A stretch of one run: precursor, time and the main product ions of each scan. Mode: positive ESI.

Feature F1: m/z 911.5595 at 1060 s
ABUNDANT (>50%): 651.571,282.979. LESS ABUNDANT (15-50%): 629.596. LOW ABUNDANCE (<15%): 669.613.

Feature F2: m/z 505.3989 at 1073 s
ABUNDANT (>50%): 496.915,487.484. LESS ABUNDANT (15-50%): 451.474,433.500,486.656,469.555,488.498,445.178,449.457,446.533. LOW ABUNDANCE (<15%): 355.141,461.553,497.547,423.048,442.340,283.210,477.336,221.184.

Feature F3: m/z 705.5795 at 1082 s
ABUNDANT (>50%): 184.078. LESS ABUNDANT (15-50%): 185.037. LOW ABUNDANCE (<15%): 686.560.

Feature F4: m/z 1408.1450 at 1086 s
ABUNDANT (>50%): 703.893,704.682,887.711. LESS ABUNDANT (15-50%): 886.819,705.542. LOW ABUNDANCE (<15%): 888.648.

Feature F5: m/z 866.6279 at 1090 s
ABUNDANT (>50%): 808.635. LOW ABUNDANCE (<15%): 807.525,848.731,806.652,683.643,849.546.

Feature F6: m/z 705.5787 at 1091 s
ABUNDANT (>50%): 184.110. LESS ABUNDANT (15-50%): 185.029. LOW ABUNDANCE (<15%): 686.672.

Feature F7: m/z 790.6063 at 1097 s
ABUNDANT (>50%): 184.007. LESS ABUNDANT (15-50%): 732.533,649.451. LOW ABUNDANCE (<15%): 731.609,524.427,526.357,478.407,661.752,754.633.

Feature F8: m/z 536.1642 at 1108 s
ABUNDANT (>50%): 281.052. LESS ABUNDANT (15-50%): 299.062,149.045,415.038,147.066,326.967,341.019. LOW ABUNDANCE (<15%): 221.085,344.977,282.052,223.064,416.038,359.029,300.063.

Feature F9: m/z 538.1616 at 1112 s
ABUNDANT (>50%): 283.048,281.051,417.035,149.045. LESS ABUNDANT (15-50%): 282.052,301.059,299.061,147.066,300.062,343.015,328.963,416.037,221.085,346.974. LOW ABUNDANCE (<15%): 151.042,415.036,223.066,341.018.

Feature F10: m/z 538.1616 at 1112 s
ABUNDANT (>50%): 521.161. LESS ABUNDANT (15-50%): 505.135. LOW ABUNDANCE (<15%): 520.279,283.070,281.060,282.064.

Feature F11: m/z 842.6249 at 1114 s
ABUNDANT (>50%): 804.632,784.549. LESS ABUNDANT (15-50%): 783.459,805.558. LOW ABUNDANCE (<15%): 782.830,184.131,824.826,659.539.

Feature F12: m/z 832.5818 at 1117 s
ABUNDANT (>50%): 772.576. LESS ABUNDANT (15-50%): 773.522,184.061. LOW ABUNDANCE (<15%): 648.559,771.640,649.542.

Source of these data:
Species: Homo sapiens
Study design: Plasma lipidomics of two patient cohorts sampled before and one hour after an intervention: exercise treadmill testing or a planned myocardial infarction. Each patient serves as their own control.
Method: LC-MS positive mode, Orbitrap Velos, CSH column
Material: plasma
Extract: modified Folch chloroform/methanol
Dataset: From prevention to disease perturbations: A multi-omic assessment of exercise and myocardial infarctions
